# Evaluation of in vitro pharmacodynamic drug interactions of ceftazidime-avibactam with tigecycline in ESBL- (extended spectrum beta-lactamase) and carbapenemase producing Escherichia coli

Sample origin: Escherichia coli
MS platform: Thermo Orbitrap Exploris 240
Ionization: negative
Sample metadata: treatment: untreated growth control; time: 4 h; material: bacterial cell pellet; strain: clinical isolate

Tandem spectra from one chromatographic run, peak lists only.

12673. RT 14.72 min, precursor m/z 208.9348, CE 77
	52.5210/19%
	55.6761/17%
	57.7272/18%
	60.0527/18%
	69.8001/15%
	81.3207/18%
	88.4265/18%
	136.8015/16%
	151.1187/100%

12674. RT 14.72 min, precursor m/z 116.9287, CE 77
	42.0014/2%
	73.0296/17%
	99.9259/36%
	116.9287/100%

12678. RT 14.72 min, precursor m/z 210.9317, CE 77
	56.2377/58%
	74.4935/53%
	109.3457/52%
	151.1183/100%
	196.1384/55%

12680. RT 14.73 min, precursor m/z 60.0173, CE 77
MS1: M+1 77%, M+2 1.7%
	60.0173/100%

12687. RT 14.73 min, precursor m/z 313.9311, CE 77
	61.9885/100%
	261.7163/19%
	279.3029/17%
	302.9160/19%

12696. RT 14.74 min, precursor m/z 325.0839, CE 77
	56.9407/12%
	59.0535/11%
	151.1184/100%
	154.9475/18%

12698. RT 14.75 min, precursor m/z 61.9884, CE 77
	45.9935/6%
	61.9885/100%

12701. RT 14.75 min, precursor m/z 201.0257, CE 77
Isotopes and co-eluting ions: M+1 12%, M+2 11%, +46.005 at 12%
	45.4884/6%
	59.0139/100%
	72.7727/6%
	79.2972/5%
	132.2349/6%
	157.0356/8%
	169.8515/6%

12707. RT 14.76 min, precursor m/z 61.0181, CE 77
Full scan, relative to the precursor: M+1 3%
	61.0182/100%

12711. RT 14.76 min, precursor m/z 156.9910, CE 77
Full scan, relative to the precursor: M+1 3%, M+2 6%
	59.0139/100%
	61.0317/7%

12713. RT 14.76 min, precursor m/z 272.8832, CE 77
	99.9257/41%
	116.9286/100%
	204.0287/6%
	272.8833/10%

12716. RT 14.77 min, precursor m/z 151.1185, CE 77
	46.0016/1%
	102.0942/1%
	104.1092/1%
	151.1186/100%

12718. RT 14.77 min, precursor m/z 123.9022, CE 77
	44.9555/3%
	82.0413/4%
	94.0302/4%
	123.9023/100%

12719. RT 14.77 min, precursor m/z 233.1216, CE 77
	59.0139/12%
	76.9703/6%
	151.1186/100%
	154.9480/10%
	214.9143/71%
	217.1870/5%

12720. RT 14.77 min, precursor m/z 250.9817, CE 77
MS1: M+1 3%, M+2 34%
	50.2508/88%
	61.2067/73%
	107.1423/86%
	132.1735/83%
	178.9837/100%

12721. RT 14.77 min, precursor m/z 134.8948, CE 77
	42.2676/2%
	61.6743/3%
	78.7735/2%
	95.5921/2%
	97.7345/3%
	99.9261/10%
	116.2778/2%
	130.4076/3%
	134.8949/100%

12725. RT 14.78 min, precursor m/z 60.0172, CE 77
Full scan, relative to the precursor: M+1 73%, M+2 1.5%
	59.0140/1%
	60.0173/100%

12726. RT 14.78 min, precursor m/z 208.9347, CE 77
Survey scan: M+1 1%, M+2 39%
	51.5554/23%
	57.0312/23%
	91.2028/24%
	127.4185/26%
	151.1186/100%
	164.2103/27%

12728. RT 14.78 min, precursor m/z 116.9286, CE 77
	63.9356/2%
	73.0296/11%
	80.9298/2%
	99.9260/34%
	116.9286/100%

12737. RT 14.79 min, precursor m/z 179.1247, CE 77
	68.8970/8%
	96.9701/9%
	136.0996/100%

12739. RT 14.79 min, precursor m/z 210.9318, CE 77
	56.9709/53%
	90.4167/50%
	100.3870/52%
	136.4974/52%
	136.9283/45%
	151.1188/100%
	152.5280/47%
	186.2672/50%

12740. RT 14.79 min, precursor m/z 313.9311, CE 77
	61.9884/100%
	86.6269/13%
	132.4986/16%
	192.7786/16%
	195.0314/15%
	217.6683/14%

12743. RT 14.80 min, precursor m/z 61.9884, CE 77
	45.9935/7%
	61.9885/100%

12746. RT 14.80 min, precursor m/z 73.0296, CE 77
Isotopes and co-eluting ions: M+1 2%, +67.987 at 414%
	40.7453/5%
	73.0296/100%

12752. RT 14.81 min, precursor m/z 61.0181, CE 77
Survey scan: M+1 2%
	61.0182/100%

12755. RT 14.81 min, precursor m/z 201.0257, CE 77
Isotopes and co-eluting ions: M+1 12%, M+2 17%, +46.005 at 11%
	59.0139/100%
	86.0489/6%
	148.8389/5%
	201.0269/10%

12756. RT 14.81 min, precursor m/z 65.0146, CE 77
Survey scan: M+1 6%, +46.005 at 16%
	45.7628/4%
	65.0146/100%

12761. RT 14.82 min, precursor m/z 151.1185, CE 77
	44.9227/1%
	102.0934/1%
	151.1186/100%

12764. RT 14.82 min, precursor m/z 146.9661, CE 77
	45.9935/3%
	51.5369/3%
	52.5872/3%
	60.4912/3%
	61.9884/100%
	75.5563/4%
	87.0087/4%
	90.4526/3%
	100.6014/3%

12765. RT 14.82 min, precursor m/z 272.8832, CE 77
	74.0395/5%
	76.9698/5%
	99.9260/33%
	116.9287/100%
	272.8840/13%

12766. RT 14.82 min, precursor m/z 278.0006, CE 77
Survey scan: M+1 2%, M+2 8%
	60.9636/61%
	61.9886/100%
	95.1260/51%
	161.0748/48%

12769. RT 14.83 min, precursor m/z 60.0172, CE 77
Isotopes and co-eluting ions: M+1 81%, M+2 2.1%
	60.0173/100%

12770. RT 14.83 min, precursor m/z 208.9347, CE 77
	52.4419/45%
	58.1087/48%
	72.1679/56%
	75.0708/49%
	83.1560/47%
	116.5632/43%
	135.3685/49%
	147.2630/50%
	151.1192/100%
	162.3457/49%

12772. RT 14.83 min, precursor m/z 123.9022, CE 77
	41.0145/4%
	47.8513/4%
	53.2124/3%
	75.5638/4%
	78.6903/4%
	123.9023/100%

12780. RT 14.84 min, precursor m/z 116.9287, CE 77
	73.0296/8%
	99.9260/34%
	116.9287/100%

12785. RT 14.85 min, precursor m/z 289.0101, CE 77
	78.9592/97%
	93.6655/49%
	232.9250/100%

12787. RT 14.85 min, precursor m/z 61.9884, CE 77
	45.9935/6%
	61.9884/100%

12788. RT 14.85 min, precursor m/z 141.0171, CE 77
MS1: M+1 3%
	59.0139/100%
	115.2428/1%

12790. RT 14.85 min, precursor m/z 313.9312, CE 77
	61.9884/100%
	82.6195/15%
	98.2592/14%
	115.9121/13%
	299.3162/14%

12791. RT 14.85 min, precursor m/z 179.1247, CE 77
	45.0048/10%
	45.0540/11%
	95.0338/10%
	124.1608/11%
	136.0995/100%

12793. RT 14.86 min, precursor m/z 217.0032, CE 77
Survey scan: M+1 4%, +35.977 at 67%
	51.1371/14%
	54.5143/13%
	56.5700/16%
	59.0138/100%
	61.6784/12%
	72.1501/13%
	94.6970/15%
	96.1837/15%
	174.9935/22%

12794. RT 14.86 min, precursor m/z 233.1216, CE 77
	59.0137/11%
	72.0794/8%
	115.8972/8%
	151.1180/67%
	154.9477/27%
	214.9146/100%

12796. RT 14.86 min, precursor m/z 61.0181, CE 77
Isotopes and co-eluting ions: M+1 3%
	61.0182/100%

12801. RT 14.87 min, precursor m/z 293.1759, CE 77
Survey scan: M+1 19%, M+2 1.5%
	220.1474/43%
	221.1546/100%
	236.1051/62%
	274.8812/20%

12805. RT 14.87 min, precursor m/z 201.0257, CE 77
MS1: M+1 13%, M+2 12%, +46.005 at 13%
	53.5587/6%
	56.3654/6%
	59.0139/100%
	64.6444/7%
	66.4477/5%
	67.4041/6%
	137.6140/6%
	152.3725/6%
	157.0353/8%
	170.8287/6%
	195.6978/6%

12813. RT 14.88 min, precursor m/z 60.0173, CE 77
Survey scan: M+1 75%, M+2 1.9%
	60.0173/100%

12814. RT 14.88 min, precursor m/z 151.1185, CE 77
	40.0676/2%
	46.0018/2%
	102.0935/2%
	136.0160/2%
	151.1186/100%

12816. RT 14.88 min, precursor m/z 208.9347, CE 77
	82.5736/43%
	84.5578/41%
	86.5766/44%
	106.5007/48%
	108.1575/46%
	151.1182/100%
	157.1223/48%
	182.5831/55%
	198.4943/42%

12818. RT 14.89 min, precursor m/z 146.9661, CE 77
	45.9936/5%
	59.9821/2%
	61.7882/2%
	61.9885/100%
	89.3202/2%
	111.6432/2%

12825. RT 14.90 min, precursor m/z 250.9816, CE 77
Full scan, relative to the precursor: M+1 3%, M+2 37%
	50.6183/86%
	52.2311/100%
	94.4583/75%
	98.1823/84%

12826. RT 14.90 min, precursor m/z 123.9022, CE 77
	61.8527/4%
	94.0301/7%
	104.2380/4%
	123.9023/100%
